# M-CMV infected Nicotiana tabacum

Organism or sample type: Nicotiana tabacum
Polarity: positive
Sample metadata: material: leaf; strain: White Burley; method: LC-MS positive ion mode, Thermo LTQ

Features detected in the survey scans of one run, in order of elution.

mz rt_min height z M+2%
384.0 3.59 2.4e5 1 10
377.9 3.59 1.8e5 1 18
376.9 3.59 7.3e4 - -
198.0 3.60 1.9e7 - -
181.2 3.60 6.1e6 - -
203.1 3.60 3.7e6 - -
180.2 3.60 1.4e6 - -
135.1 3.60 4.8e5 - -
383.1 3.60 4.2e5 - -
179.1 3.60 1.9e5 - -
382.3 3.60 1.6e5 - -
136.1 3.60 1.4e5 1 -
446.0 3.60 7.9e4 - -
232.9 3.60 6.2e4 - -
202.2 3.61 3.4e5 - -
197.1 3.61 1.5e6 - -
262.4 3.61 3.4e5 1 -
151.1 3.61 1.9e5 - -
134.2 3.61 8.2e4 - -
322.2 3.66 9.6e4 1 -
519.2 3.68 7.7e4 1 -
95.7 3.74 1.8e5 - -
522.4 3.75 2.3e5 - -
523.4 3.75 1.9e5 1 13
371.1 3.75 1.5e5 1 -
393.4 3.75 9.4e4 1 -
280.2 3.76 2.2e5 1 5
285.2 3.76 1.0e5 1 -
839.3 3.78 6.7e4 1 12
316.1 3.82 1.1e5 1 -
321.2 3.82 8.0e4 1 -
151.1 3.82 2.1e5 - -
166.9 3.82 7.1e4 - -
150.1 3.83 5.5e5 - -
180.1 3.84 2.6e5 - -
254.1 3.87 1.3e5 1 -
457.2 3.90 1.4e5 1 9
479.4 3.90 7.7e4 1 10
194.1 3.92 1.8e5 - -
171.2 3.93 9.5e4 - -
228.1 3.93 7.3e4 1 -
206.1 3.96 4.5e5 1 5
211.1 3.97 1.5e5 - -
196.0 3.98 1.0e5 - -
96.1 3.99 3.4e5 - -
325.3 3.99 7.7e4 1 12
301.2 4.00 1.9e5 - -
324.3 4.00 1.5e5 - -
300.2 4.00 1.0e5 - -
302.2 4.00 9.8e4 - -
319.1 4.00 9.0e4 - -
625.2 4.00 8.2e4 - -
626.3 4.00 6.7e4 - -
195.2 4.00 9.3e4 - -
190.1 4.01 8.8e4 - -
172.2 4.02 8.6e4 - -
222.0 4.02 7.2e4 - -
459.2 4.06 1.0e5 1 12
823.3 4.06 1.6e5 1 19
181.1 4.12 2.9e5 - -
821.2 4.12 1.7e5 1 -
278.2 4.17 6.7e6 1 3
591.3 4.17 9.8e4 1 -
593.2 4.17 6.2e4 1 -
548.2 4.18 1.6e5 1 14
209.1 4.18 7.5e4 - -
348.1 4.19 1.0e5 1 -
342.2 4.22 1.8e5 1 -
212.0 4.22 1.3e6 - -
213.0 4.22 3.5e5 1 -
195.2 4.22 1.7e5 - -
194.2 4.22 7.1e4 - -
217.1 4.22 6.2e4 - -
95.7 4.26 2.2e5 - -
450.3 4.28 8.1e5 1 4
455.4 4.28 5.9e5 1 5
246.3 4.28 3.8e5 1 -
290.4 4.31 1.8e5 1 -
96.7 4.32 1.3e6 - -
344.4 4.32 2.1e5 1 8
318.2 4.32 1.5e5 1 -
323.3 4.32 7.0e4 1 -
95.7 4.33 1.9e5 - -
359.3 4.34 1.3e5 1 -
488.1 4.34 7.4e4 1 11
372.2 4.37 7.8e4 1 -
96.1 4.38 3.1e5 - -
358.4 4.43 3.8e5 1 -
807.4 4.45 3.0e5 1 13
829.6 4.45 9.1e4 1 14
96.1 4.50 3.1e5 - -
347.4 4.52 6.3e4 1 -
372.4 4.53 3.8e5 1 -
403.3 4.54 1.4e5 1 10
95.8 4.56 1.8e5 - -
374.2 4.56 7.1e4 1 -
470.3 4.58 1.8e6 1 5
475.3 4.58 6.5e5 1 8
394.3 4.58 3.1e5 1 7
399.4 4.58 1.5e5 1 7
453.4 4.58 7.3e4 1 18
805.4 4.61 1.2e5 - -
226.1 4.62 7.5e6 - -
227.1 4.62 2.2e6 1 2
209.2 4.62 9.4e5 - -
231.1 4.62 3.4e5 - -
210.2 4.62 2.6e5 1 -
232.2 4.62 1.1e5 1 -
208.2 4.62 6.0e5 - -
433.6 4.62 1.3e5 - -
207.2 4.62 7.9e4 - -
490.2 4.65 5.8e5 1 6
495.3 4.65 1.2e5 1 8
390.2 4.65 1.1e5 - -
389.2 4.65 8.8e4 - -
391.2 4.65 6.7e4 1 -
332.1 4.67 1.6e5 1 9
315.2 4.67 1.4e5 - -
502.1 4.67 1.1e5 1 -
337.4 4.67 6.8e4 - -
507.5 4.67 6.3e4 1 -
331.2 4.68 2.2e5 - -
314.3 4.68 2.1e5 - -
330.4 4.68 1.2e5 - -
336.4 4.68 9.5e4 - -
268.3 4.68 8.0e4 - -
95.6 4.71 9.3e4 - -
507.5 4.75 1.4e5 1 10
502.1 4.75 1.4e5 1 -
805.4 4.76 3.9e5 1 15
827.6 4.76 1.2e5 1 13
216.1 4.76 7.4e4 - -
274.4 4.78 2.3e6 1 2
318.5 4.79 7.3e5 1 4
362.5 4.79 8.9e4 1 -
288.4 4.80 9.4e4 - -
214.3 4.81 6.2e4 - -
93.0 4.81 6.8e4 - -
96.2 4.82 4.6e5 - -
346.2 4.83 3.3e6 1 3
351.4 4.83 1.0e6 1 4
230.4 4.83 2.9e5 1 -
213.1 4.83 1.5e5 - -
293.3 4.83 1.4e5 1 -
311.2 4.83 1.2e5 1 -
227.2 4.83 8.6e4 - -
673.9 4.83 8.5e4 - -
701.3 4.83 7.6e4 1 16
158.2 4.83 1.2e5 - -
244.2 4.85 5.5e5 1 4
266.3 4.85 1.4e5 1 -
240.2 4.85 6.7e4 1 11
186.3 4.85 7.9e5 1 -
288.4 4.85 5.9e5 1 13
450.2 4.88 9.5e4 1 12
228.2 4.88 3.3e5 1 -
282.3 4.88 1.8e5 1 -
331.2 4.90 6.3e4 - -
288.4 4.91 1.2e6 1 3
287.3 4.92 1.1e5 - -
345.4 4.92 1.0e5 - -
244.4 4.93 1.4e5 1 -
393.4 4.94 1.6e5 1 -
291.3 4.95 1.4e5 1 -
304.3 4.95 1.1e5 - -
348.2 4.95 1.3e6 1 2
353.4 4.95 5.2e5 1 5
404.1 4.95 4.4e5 1 5
683.0 4.95 1.2e5 1 11
213.1 4.95 1.0e5 1 -
409.4 4.95 8.3e4 1 14
225.2 4.96 2.6e5 1 29
371.3 4.96 6.9e4 - -
277.3 4.97 2.0e5 - -
368.2 4.97 1.1e5 1 -
275.4 4.97 7.1e4 1 -
599.6 4.97 7.0e4 1 -
351.3 4.97 6.8e4 - -
373.4 4.97 6.3e4 - -
302.4 4.97 8.6e5 1 -
346.5 4.97 2.9e5 - -
996.1 5.01 1.5e5 1 -
997.8 5.01 6.7e4 1 -
183.1 5.01 6.3e4 - -
316.5 5.02 1.1e6 - -
995.2 5.02 9.0e4 - -
992.1 5.02 7.7e4 1 -
992.5 5.02 7.2e4 1 -
287.3 5.03 8.4e4 - -
318.4 5.04 1.5e5 1 -
361.4 5.04 6.6e4 - -
317.4 5.05 2.9e5 - -
311.3 5.05 2.1e5 - -
357.4 5.05 8.9e4 - -
284.5 5.05 5.2e5 1 -
330.5 5.05 4.2e5 1 11
990.7 5.05 1.5e5 - -
374.6 5.05 1.1e5 1 -
333.4 5.05 9.2e4 1 -
483.5 5.05 9.0e4 1 18
